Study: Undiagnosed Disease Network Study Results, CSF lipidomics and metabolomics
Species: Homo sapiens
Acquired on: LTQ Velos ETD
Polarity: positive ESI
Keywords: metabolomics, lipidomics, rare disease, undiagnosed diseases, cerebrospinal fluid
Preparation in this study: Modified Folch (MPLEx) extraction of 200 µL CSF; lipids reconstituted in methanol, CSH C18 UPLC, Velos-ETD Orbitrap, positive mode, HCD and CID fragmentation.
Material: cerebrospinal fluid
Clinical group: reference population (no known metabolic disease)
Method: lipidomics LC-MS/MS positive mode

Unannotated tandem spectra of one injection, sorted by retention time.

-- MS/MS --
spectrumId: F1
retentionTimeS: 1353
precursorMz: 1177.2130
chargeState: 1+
# mass,I
1142.0436,100
1128.0950,57
1160.1292,48
1040.1277,25
1143.9963,17
1159.3661,12
1054.0563,11
966.1127,9
1070.0386,6
952.0840,4

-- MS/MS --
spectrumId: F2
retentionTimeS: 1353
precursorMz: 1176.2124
# mass,I
1141.1097,100
1127.1107,60
1159.3174,45
1039.1534,39
1143.2321,15
1158.5020,13
1053.1125,12
965.1301,9
1069.0940,4
1142.4094,4

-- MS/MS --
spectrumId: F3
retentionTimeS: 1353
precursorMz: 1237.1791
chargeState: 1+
# mass,I
1221.1501,100
1204.9612,83
1189.0577,75
1114.9827,30
1101.1597,19
1152.6188,15
879.1421,11
1220.1454,9
1027.1519,8
1131.3379,8

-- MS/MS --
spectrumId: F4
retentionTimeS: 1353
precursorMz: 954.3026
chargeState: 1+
# mass,I
237.0800,100
238.0806,25
239.0765,18
223.0645,5
163.0609,5
311.0985,5
207.0685,3

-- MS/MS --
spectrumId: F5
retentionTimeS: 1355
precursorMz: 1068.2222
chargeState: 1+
# mass,I
1009.7673,100
997.9771,94
981.2536,85
830.5168,69
1034.0194,68
891.0535,55
919.4407,54
378.3468,45
733.7573,39
400.9599,31

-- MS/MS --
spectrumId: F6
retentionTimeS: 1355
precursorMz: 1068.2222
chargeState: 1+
# mass,I
1049.8940,100
1031.8188,91
760.4508,66
980.2014,42
966.2224,42
970.5237,38
831.2608,32
542.3408,29
503.1370,28
993.6399,26

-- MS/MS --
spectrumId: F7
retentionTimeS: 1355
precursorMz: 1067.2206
# mass,I
1029.6268,100
759.5491,97
1030.8003,94
1049.5547,71
1048.8580,65
811.6107,63
777.4651,57
1028.7728,53
917.6331,38
738.5491,36

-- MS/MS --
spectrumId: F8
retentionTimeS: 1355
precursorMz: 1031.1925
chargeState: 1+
# mass,I
149.0452,100
732.9209,81
733.9199,76
731.9234,72
221.0852,50
147.0665,39
596.9395,33
598.9324,29
597.9344,27
658.9034,26

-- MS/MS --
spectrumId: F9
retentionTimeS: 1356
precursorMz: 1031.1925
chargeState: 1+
# mass,I
998.1586,100
997.1401,45
1014.2036,23
1013.3361,16
910.1625,12
909.1524,7
1012.5787,4

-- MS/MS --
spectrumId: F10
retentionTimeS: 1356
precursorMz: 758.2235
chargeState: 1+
# mass,I
281.0521,100
341.0188,69
299.0625,58
415.0381,52
149.0453,52
221.0850,46
355.0710,44
359.0298,41
225.0436,23
147.0661,17

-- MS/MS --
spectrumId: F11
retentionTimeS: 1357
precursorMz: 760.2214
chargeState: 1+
# mass,I
281.0520,100
149.0453,77
341.0187,58
299.0624,57
221.0849,56
282.0525,45
359.0297,39
342.0194,36
417.0359,36
415.0380,36

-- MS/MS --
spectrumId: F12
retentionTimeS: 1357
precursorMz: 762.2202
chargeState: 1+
# mass,I
149.0453,100
281.0522,93
283.0493,90
282.0526,67
343.0168,67
221.0849,61
417.0360,57
299.0624,51
301.0601,51
342.0192,50

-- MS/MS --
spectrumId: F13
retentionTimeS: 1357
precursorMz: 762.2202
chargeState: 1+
# mass,I
505.0927,100
506.0850,96
283.0217,95
281.0132,76
507.0373,62
431.0544,60
282.0205,59
504.1138,42
432.0413,41
430.0842,30

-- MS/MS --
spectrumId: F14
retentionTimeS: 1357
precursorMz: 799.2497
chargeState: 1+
# mass,I
184.0738,100
286.8924,6
493.2758,5
409.1272,5
428.4049,5
151.1442,5
313.7343,5
132.8315,5
301.2238,5

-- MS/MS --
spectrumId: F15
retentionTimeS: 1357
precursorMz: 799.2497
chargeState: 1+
# mass,I
184.0684,100
781.7747,39
739.6880,36
547.4196,17
782.9961,10
770.6802,9
738.7576,8
657.4954,8
614.6961,7
791.2737,7

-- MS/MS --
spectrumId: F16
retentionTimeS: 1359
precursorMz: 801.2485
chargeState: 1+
# mass,I
184.1469,100
185.1613,56
430.1893,35
429.2249,30
519.3661,24
532.4184,23
782.7172,20
685.3693,15
481.9411,12
601.5220,9

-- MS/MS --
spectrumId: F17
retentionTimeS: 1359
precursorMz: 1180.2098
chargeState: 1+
# mass,I
1131.1489,100
1145.2758,85
1043.2074,68
1163.2039,36
1144.6335,31
1147.2689,21
1057.2384,15
1042.1759,15
1073.2761,15
1041.2139,10

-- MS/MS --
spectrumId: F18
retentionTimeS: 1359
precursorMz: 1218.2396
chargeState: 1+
# mass,I
981.9592,100
1130.2620,80
748.6798,76
1158.7289,50
1042.2136,48
1199.9507,40
988.8409,38
965.2097,33
888.7311,30
1169.8914,26

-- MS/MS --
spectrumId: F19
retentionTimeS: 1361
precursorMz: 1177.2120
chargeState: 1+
# mass,I
1144.0775,100
1130.1896,57
1042.0612,39
1162.0674,26
1056.0785,12
1146.0398,12
1129.2748,11
1072.1404,10
1041.1672,9
1143.0411,7

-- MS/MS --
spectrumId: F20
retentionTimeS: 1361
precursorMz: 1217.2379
# mass,I
1055.3082,100
1129.2367,96
1081.8988,88
1054.1320,84
922.0544,83
892.9545,59
1163.6195,53
800.7349,51
1180.4301,47
601.5175,47

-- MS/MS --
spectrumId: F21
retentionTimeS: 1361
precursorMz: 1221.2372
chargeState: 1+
# mass,I
593.3392,100
594.3840,64
1186.0355,26
570.2745,22
862.7606,19
597.1326,17
1202.7078,15
911.6858,12
925.1074,12
1100.0253,12

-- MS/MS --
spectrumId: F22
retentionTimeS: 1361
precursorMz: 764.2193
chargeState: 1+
# mass,I
283.0494,100
149.0452,98
301.0599,75
343.0164,70
151.0418,62
284.0490,58
344.0166,55
345.0138,55
285.0466,52
282.0526,50

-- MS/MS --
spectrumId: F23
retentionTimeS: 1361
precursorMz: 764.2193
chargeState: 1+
# mass,I
764.2123,100
507.0909,85
283.0252,60
509.0940,53
433.0861,40
508.1013,38
284.0367,36
285.1080,33
506.1252,31
505.1340,30

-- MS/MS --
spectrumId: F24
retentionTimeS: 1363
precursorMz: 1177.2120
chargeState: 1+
# mass,I
1143.2108,100
1129.1090,60
1041.1256,47
1142.5067,30
1145.1321,24
1070.9834,20
1055.2546,17
1161.2922,16
967.1268,11
1160.6534,10

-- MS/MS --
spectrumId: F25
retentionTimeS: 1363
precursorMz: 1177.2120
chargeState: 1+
# mass,I
1142.1852,100
1128.1171,44
1040.2522,37
1144.1609,19
1054.2416,16
1070.1162,15
966.2394,9
1160.4194,8
1039.5902,7
1159.7505,7

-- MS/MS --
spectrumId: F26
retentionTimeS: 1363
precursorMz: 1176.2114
# mass,I
1141.0923,100
1127.0187,56
1039.0645,44
1159.1127,19
1069.1155,16
1053.1122,14
965.1216,13
1143.2413,12
1142.5114,9
951.0634,5

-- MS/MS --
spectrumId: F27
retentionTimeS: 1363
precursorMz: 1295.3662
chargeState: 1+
# mass,I
1261.3528,100
1260.6814,48
429.0780,31
355.0685,27
1259.6691,22
430.1615,18
503.0385,17
341.0494,12
357.1043,11
431.0628,10

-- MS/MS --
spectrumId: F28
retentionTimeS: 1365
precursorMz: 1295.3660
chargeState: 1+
# mass,I
1260.2676,100
355.1111,41
429.1224,39
1259.2841,37
503.1791,21
430.0398,20
341.0071,18
1258.1660,15
504.0733,15
356.1443,13

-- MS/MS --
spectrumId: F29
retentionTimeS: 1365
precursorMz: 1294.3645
# mass,I
1259.2627,100
429.0010,60
355.0373,58
1258.5763,49
503.0255,46
281.1172,17
341.0214,17
371.0982,13
1257.6581,13
445.1208,12

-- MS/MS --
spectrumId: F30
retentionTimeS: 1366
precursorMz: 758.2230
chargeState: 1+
# mass,I
281.0522,100
341.0190,71
299.0627,59
149.0453,56
415.0383,53
221.0851,48
355.0711,45
359.0299,42
225.0436,25
147.0662,20

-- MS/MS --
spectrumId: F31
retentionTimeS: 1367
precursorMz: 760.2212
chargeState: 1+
# mass,I
281.0518,100
149.0453,79
299.0627,65
341.0186,63
221.0848,62
343.0164,54
417.0358,44
283.0490,44
282.0524,43
359.0302,38

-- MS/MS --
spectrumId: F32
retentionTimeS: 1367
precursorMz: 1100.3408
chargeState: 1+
# mass,I
1038.0592,100
1012.9520,64
355.1351,56
503.0811,49
429.1844,32
1060.6141,30
747.5651,26
504.1706,23
430.1453,23
772.6024,20

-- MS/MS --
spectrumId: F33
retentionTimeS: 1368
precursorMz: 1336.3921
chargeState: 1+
# mass,I
1247.9861,100
595.1429,64
902.3919,57
952.1174,53
1247.0682,51
1234.7803,46
818.1442,45
1114.1947,43
671.0660,32
1259.9734,15

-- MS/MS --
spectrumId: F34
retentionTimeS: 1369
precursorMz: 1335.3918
# mass,I
1247.0878,100
1245.4329,24
1173.0842,21
1106.9695,14
1282.3898,14
1158.8967,13
1275.7212,12
1212.2355,11
1285.4095,11
1247.7383,9

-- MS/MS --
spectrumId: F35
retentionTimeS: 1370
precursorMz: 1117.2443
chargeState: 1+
# mass,I
1101.1484,100
995.2344,91
1069.1906,73
1083.2604,56
981.1850,54
1085.0067,38
1010.4750,20
907.0872,18
994.5146,16
1099.7170,16

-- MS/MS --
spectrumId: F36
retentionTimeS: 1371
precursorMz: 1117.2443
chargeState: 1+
# mass,I
994.1055,100
1068.1426,91
1100.2656,56
1010.1185,34
1081.9863,29
1084.1313,28
1099.4314,20
979.4828,19
980.2158,17
906.0844,15

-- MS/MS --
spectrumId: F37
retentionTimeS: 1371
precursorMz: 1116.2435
# mass,I
1099.1610,100
993.2128,91
1067.1167,86
979.1527,59
1082.8949,50
1081.1277,36
1009.3068,22
905.0769,20
1028.2871,11
891.2975,8

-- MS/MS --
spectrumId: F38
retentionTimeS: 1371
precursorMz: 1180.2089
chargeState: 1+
# mass,I
1163.1722,100
1131.1675,41
1145.1127,33
1043.1578,25
1147.1932,21
1073.3000,19
1057.3439,12
1130.2427,10
1162.0670,9
1071.9812,6

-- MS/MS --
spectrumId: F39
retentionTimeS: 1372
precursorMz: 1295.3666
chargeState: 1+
# mass,I
1262.1984,100
1261.1852,46
504.2162,19
503.4823,14
505.1152,12
354.9900,12
357.0757,10
341.9919,10
1264.5300,9
445.1320,9

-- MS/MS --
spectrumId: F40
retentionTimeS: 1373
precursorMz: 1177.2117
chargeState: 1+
# mass,I
1161.1819,100
1129.1378,26
1143.2000,24
1145.0476,18
1160.1653,17
1071.1184,12
1055.2268,10
1070.1222,7
1041.0107,6
1053.0437,5

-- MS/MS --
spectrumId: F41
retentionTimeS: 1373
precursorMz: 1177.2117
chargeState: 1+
# mass,I
1160.3179,100
1159.6813,84
1144.0756,60
1128.1637,55
1142.2247,45
1040.1538,31
1070.1726,20
966.1642,13
1054.2864,9
906.1775,5

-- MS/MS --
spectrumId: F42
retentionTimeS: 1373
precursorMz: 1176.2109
# mass,I
1159.1401,100
1127.1406,30
1141.3295,24
1069.3989,24
1039.1149,19
1143.0851,18
1053.2062,11
965.1050,9
1068.6019,8
1157.7838,7

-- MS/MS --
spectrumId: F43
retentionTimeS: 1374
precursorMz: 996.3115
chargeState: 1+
# mass,I
355.0710,100
341.0189,52
285.0107,41
281.0522,38
359.0298,34
266.9999,26
299.0626,23
149.0453,14
225.0438,13
223.0646,11

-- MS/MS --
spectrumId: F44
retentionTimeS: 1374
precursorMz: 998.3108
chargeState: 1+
# mass,I
355.0707,100
341.0187,55
356.0710,46
357.0685,44
285.0103,44
281.0515,40
359.0300,37
266.9994,29
299.0622,27
149.0454,26

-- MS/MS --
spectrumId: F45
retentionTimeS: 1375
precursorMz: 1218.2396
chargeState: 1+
# mass,I
593.1847,100
997.1342,85
812.0374,66
1043.1238,58
1075.0654,58
834.1524,51
1057.0209,48
1056.1978,46
1031.1658,42
1130.7712,38

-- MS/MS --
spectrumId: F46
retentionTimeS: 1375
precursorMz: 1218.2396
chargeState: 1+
# mass,I
573.1945,100
1130.1805,76
1056.0835,46
1120.5259,38
1128.2145,34
1116.1213,24
1129.0573,20
889.5330,17
1088.8400,17
1161.9532,13

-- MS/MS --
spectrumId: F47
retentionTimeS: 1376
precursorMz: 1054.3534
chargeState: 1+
# mass,I
966.9634,100
893.0948,45
833.0910,15
892.3537,10
759.1422,8
819.0565,6
221.1712,5
502.7682,5
504.0933,4
964.1357,4

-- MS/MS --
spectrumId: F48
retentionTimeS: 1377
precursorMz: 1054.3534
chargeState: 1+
# mass,I
966.0184,100
891.8784,35
832.1161,13
965.2114,11
429.0716,6
878.0036,6
758.0994,5
744.0129,4
963.3412,3

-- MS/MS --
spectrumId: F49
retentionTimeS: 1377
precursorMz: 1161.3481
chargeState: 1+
# mass,I
1113.0519,100
428.9560,25
1111.7200,25
355.1719,23
1127.3849,22
431.1183,20
1113.6633,8
430.3934,8
356.1341,8
357.1355,8

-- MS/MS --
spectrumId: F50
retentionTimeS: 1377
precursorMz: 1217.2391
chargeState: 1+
# mass,I
573.1570,100
1055.1565,77
1157.3313,49
846.9744,42
1129.2981,40
614.6467,34
613.1589,32
967.2653,28
1067.4054,26
667.7567,18

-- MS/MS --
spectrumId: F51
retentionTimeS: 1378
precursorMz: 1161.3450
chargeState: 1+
# mass,I
1112.2941,100
1111.5372,81
1126.3159,59
430.2150,58
355.0754,53
355.9781,38
446.2863,33
429.2190,32
503.1073,26
341.0585,21

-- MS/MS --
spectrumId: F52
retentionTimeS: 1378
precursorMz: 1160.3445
# mass,I
1111.2808,100
429.1083,62
355.1388,51
1125.4573,40
1110.0479,36
503.1418,21
445.1538,21
371.0618,10
799.2111,8
651.0242,7

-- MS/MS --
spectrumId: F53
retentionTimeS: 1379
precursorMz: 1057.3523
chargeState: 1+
# mass,I
969.0553,100
895.1260,70
834.9836,54
985.9370,51
967.0550,49
968.3606,49
834.0826,43
1017.4200,43
1039.7644,35
430.0734,33

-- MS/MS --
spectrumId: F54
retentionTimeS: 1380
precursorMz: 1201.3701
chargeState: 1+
# mass,I
1114.0558,100
1142.2865,45
280.8543,33
1032.5951,30
1159.1646,29
966.1082,24
1142.9545,21
1143.8007,18
817.1199,18
980.1899,16

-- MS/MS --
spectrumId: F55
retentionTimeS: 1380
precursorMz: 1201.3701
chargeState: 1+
# mass,I
1113.1823,100
1141.4620,50
1025.1609,49
1039.2579,28
851.6230,24
835.8929,24
1184.0634,23
1116.9564,21
1164.6130,18
817.2577,18

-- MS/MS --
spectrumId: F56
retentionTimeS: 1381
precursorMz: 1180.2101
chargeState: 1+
# mass,I
1145.4869,100
1073.0382,73
1163.0619,71
1135.7874,65
1144.5127,47
1131.0789,45
847.9707,42
1060.4886,25
795.6902,22
837.6998,21

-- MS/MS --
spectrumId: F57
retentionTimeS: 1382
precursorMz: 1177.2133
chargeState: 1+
# mass,I
1071.1930,100
1160.1791,92
1055.3529,70
790.0399,53
1070.4829,45
1092.6398,45
1128.2041,24
1129.0262,23
1053.0709,19
995.8146,18

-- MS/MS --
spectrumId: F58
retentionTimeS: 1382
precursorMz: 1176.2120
# mass,I
1090.7974,100
1091.7758,86
1158.3877,58
1141.2705,49
1088.0049,47
1039.2936,40
1053.0374,37
1167.1147,30
1127.1108,29
1159.3328,27

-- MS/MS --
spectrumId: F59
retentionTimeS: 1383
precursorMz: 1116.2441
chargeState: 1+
# mass,I
1082.2015,100
1100.1628,67
1068.2856,51
1010.1900,50
980.1970,29
1084.2090,29
994.1931,16
993.4849,12
1029.1937,11
1067.4669,8

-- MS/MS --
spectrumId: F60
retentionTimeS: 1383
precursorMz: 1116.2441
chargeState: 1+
# mass,I
1081.2250,100
1067.1576,53
1009.2579,50
1099.3186,50
993.2040,29
979.1284,28
1083.2551,23
1080.3302,23
1098.6639,15
905.1318,14

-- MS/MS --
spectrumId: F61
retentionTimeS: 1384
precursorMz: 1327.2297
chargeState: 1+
# mass,I
1277.1208,100
1293.0131,76
1189.1752,33
1220.9033,18
1205.0613,17
1203.1053,12
1115.2466,8
1188.2655,8
1100.2161,4
1100.9918,4

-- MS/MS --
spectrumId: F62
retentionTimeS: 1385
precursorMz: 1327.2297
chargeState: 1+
# mass,I
1292.0850,100
1276.1456,95
1187.9065,69
1204.1941,27
1202.0962,24
1219.9294,23
1290.9960,17
1275.1564,17
1114.2087,12
1203.1588,9

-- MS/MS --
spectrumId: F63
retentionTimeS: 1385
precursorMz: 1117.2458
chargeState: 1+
# mass,I
1012.2159,100
1102.1317,91
1070.0757,82
1084.3031,64
996.2201,28
1083.6974,22
1086.1630,22
1011.2748,17
1031.1521,16
1082.8676,15

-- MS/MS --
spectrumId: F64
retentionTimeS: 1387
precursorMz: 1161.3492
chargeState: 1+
# mass,I
1113.2983,100
716.0979,77
1000.1443,74
1144.2732,71
1102.8613,55
1112.0531,55
782.6102,48
773.6255,46
1111.0364,45
346.7184,43

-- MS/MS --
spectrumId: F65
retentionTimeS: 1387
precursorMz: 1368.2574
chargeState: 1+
# mass,I
960.7982,100
1193.1356,86
885.7163,78
1351.8854,78
1206.8739,76
793.7817,75
809.8258,64
1312.7419,58
877.7969,53
1311.0846,51

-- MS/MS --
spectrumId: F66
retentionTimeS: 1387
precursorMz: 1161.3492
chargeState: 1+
# mass,I
751.7717,100
1126.2224,90
429.0385,90
1072.9896,86
1032.7123,77
879.7540,69
547.3759,67
805.1107,65
745.1103,65
1020.6069,63

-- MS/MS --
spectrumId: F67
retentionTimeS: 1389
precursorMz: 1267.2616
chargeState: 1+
# mass,I
1217.1188,100
1233.1595,73
1129.0553,40
1161.2977,20
1143.3053,20
1055.1814,18
1071.1167,14
1145.2478,10
1144.3436,9
1243.3729,9

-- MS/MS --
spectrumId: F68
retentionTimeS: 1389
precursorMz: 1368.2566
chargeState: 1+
# mass,I
1276.5227,100
810.7513,92
1033.8792,90
809.7764,84
781.9774,72
1324.9303,66
1193.8488,64
1305.9192,61
1089.8907,59
1339.3735,56

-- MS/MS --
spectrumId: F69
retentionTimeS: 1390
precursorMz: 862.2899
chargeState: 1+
# mass,I
237.0406,100
311.0603,16
371.0580,12
802.6517,10
355.0446,9
445.0742,9
803.6266,7
207.0450,7
459.1605,7
607.2518,6

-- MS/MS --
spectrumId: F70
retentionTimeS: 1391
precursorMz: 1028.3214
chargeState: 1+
# mass,I
237.0801,100
238.0807,24
239.0766,16
223.0644,7
311.0990,6
163.0610,5
207.0693,4

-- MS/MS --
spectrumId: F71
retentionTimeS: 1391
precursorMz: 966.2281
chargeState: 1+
# mass,I
668.9579,100
221.0851,73
149.0454,71
594.9393,63
534.9722,50
460.9529,33
147.0662,25
225.0437,23
281.0522,22
400.9859,20

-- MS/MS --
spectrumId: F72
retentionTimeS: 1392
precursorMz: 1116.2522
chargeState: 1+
# mass,I
1067.0770,100
1008.9583,99
1099.1892,86
979.0677,65
993.2399,57
1082.8590,37
1081.1466,34
1028.0912,29
919.0194,29
771.6056,27

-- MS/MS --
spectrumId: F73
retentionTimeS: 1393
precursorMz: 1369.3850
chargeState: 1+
# mass,I
1336.3115,100
1335.3955,29
355.1182,25
1334.4362,24
429.0945,23
430.0879,16
503.2904,11
504.2120,10
356.1020,9
431.0986,7

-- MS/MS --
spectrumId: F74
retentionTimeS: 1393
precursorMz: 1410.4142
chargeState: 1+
# mass,I
849.9392,100
1307.0464,69
1382.9095,63
745.4128,54
1395.4485,53
1085.2424,45
776.9889,40
1056.6002,37
1347.7422,31
375.0488,18

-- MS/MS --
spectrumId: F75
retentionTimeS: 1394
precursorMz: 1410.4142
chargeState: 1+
# mass,I
743.2684,100
1084.0629,77
1123.9574,69
1248.2268,66
1391.7960,56
878.6052,44
1350.1547,42
1321.1534,29
1322.2795,27
1324.7992,24

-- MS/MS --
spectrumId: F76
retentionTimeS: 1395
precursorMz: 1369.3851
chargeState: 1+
# mass,I
1335.1409,100
1334.0179,24
429.0030,20
355.0892,18
356.0821,13
431.1286,9
503.2153,9
504.1534,8
430.0480,7
341.0966,7

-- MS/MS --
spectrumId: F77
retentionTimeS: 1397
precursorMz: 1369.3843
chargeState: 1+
# mass,I
1334.3550,100
429.0405,65
1333.4347,49
355.1042,48
356.1738,30
504.0616,25
430.1999,24
503.2012,22
341.0339,15
1095.3463,12

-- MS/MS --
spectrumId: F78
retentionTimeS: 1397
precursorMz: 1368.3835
# mass,I
1333.2969,100
429.1156,85
1332.5505,83
355.1036,78
503.0231,47
341.0735,14
1331.1650,14
577.0836,12
324.9774,11
371.1294,10

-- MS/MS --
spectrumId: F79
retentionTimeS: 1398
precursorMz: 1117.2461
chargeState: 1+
# mass,I
981.1127,100
1069.1384,83
1085.1794,40
1101.2963,31
1083.2117,30
1084.4575,27
893.0490,16
907.2038,16
1100.5985,11
995.1815,11

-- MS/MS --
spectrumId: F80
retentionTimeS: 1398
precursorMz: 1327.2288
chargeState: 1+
# mass,I
1277.2328,100
1293.2495,77
1189.0745,27
1292.4495,25
1221.2141,25
1205.0874,24
1276.4889,21
1203.2537,14
1115.1411,10
1101.1499,8

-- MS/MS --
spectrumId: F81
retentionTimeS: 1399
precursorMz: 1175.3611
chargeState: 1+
# mass,I
1112.8187,100
429.2550,71
1113.4669,67
355.1273,62
430.1149,54
860.3004,39
1088.2843,38
877.0831,33
504.1537,27
431.1410,25

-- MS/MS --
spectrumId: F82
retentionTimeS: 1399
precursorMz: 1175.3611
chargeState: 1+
# mass,I
1112.2306,100
355.1345,59
429.2321,48
1157.3464,29
503.8744,27
548.4130,26
430.1357,23
729.5178,19
1087.7852,19
356.0969,16

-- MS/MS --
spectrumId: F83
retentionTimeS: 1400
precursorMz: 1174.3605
# mass,I
1111.1924,100
429.0659,93
355.0822,53
280.9966,51
1110.4792,45
503.0974,40
1156.0281,27
341.0470,27
547.3101,26
1086.0007,25

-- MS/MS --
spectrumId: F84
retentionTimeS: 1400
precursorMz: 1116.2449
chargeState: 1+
# mass,I
1068.1442,100
1082.1243,56
980.2023,47
1084.1046,32
1100.2914,24
1099.5837,15
1010.4118,13
906.1901,12
1075.7686,10
1074.9318,10

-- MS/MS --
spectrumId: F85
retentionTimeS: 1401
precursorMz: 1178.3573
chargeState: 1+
# mass,I
1115.2090,100
430.2388,27
873.8010,22
1070.9673,22
1096.6106,20
281.1081,19
1089.4897,19
431.1497,16
428.9883,15
1122.6871,14

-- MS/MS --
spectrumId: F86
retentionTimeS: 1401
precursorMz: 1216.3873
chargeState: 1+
# mass,I
1129.1654,100
1055.3201,25
1054.1376,18
1043.3330,16
1181.2031,13
743.9457,13
1041.1976,12
1210.6420,12
643.4602,11
1128.1667,11

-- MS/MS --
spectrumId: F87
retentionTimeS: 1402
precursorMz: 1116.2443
# mass,I
1067.1351,100
979.1183,86
1028.0905,81
1081.1143,61
1083.0702,59
1099.3840,48
953.9631,31
1079.8831,21
1026.9563,19
905.4370,15

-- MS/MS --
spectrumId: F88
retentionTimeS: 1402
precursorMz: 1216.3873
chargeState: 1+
# mass,I
1128.1632,100
1039.8265,43
1127.0188,26
1053.1202,25
1188.6514,17
1054.1945,17
1209.9384,14
846.2154,14
837.4819,10
1198.1576,8

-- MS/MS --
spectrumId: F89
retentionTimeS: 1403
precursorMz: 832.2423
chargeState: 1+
# mass,I
355.0712,100
281.0523,49
221.0852,48
299.0628,29
149.0455,28
341.0191,27
415.0384,24
285.0108,19
359.0300,17
225.0438,16

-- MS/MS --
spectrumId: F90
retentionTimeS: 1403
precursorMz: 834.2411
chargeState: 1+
# mass,I
355.0710,100
221.0850,72
357.0689,70
281.0521,63
356.0717,53
149.0453,52
299.0624,37
341.0186,27
225.0436,25
285.0106,24

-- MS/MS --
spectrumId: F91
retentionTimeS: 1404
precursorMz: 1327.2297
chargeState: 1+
# mass,I
1276.0487,100
1220.0139,82
1187.9741,67
1292.2327,55
1204.0862,53
1219.3196,24
1291.4825,20
1201.9551,17
1203.2141,14
1099.2601,12

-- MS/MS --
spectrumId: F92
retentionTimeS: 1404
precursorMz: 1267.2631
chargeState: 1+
# mass,I
1233.1849,100
1217.0682,78
1231.9292,10
1143.2467,10
1144.8440,9
1161.3677,6
1142.2684,5
1055.2085,5
1129.2273,5
1039.1005,4

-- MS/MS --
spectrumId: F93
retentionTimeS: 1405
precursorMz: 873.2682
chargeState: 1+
# mass,I
855.2361,100
309.2896,93
787.5182,49
508.3727,48
838.5435,45
845.7415,43
798.7906,40
269.1253,36
473.4313,34
591.6795,28

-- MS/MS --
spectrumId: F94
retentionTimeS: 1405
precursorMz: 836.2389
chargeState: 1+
# mass,I
357.0687,100
355.0709,60
221.0849,60
149.0452,52
356.0712,52
283.0490,44
358.0685,41
281.0523,40
223.0814,34
282.0522,29

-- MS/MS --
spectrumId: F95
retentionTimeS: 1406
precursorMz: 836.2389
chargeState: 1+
# mass,I
357.0845,100
355.1006,52
356.0868,49
358.0859,37
359.0648,28
283.0110,20
505.1128,18
281.0651,17
507.1246,15
819.3050,14

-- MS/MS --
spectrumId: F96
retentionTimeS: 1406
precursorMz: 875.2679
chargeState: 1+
# mass,I
815.5321,100
708.7880,69
430.0443,68
816.6251,60
857.5253,58
859.9675,47
619.8029,44
248.8953,41
858.7570,40
840.8173,31

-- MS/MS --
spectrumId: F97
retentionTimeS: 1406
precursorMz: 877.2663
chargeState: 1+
# mass,I
789.9662,100
788.9800,87
595.0369,70
868.5626,58
535.0517,48
850.7517,48
461.4497,46
504.4351,44
816.6247,41
506.0884,33

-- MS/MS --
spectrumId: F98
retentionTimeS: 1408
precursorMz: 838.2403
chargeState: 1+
# mass,I
357.0388,100
359.0371,73
358.0571,72
778.6311,43
356.0747,37
355.0743,26
283.0430,23
360.0427,22
779.6179,19
507.0873,17

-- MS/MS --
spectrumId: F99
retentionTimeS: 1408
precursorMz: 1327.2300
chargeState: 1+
# mass,I
1277.9576,100
1294.3069,60
1190.1191,48
1206.2671,33
1222.0695,28
1189.3251,25
1293.5520,22
1205.5669,17
1204.2068,15
1220.8936,15

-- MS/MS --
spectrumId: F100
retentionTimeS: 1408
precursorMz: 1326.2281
# mass,I
1275.1041,100
1291.1063,75
1218.9901,57
1241.4141,55
1203.1754,48
1187.1823,32
1201.0364,15
1289.1726,7
1309.0312,6
1202.2633,6
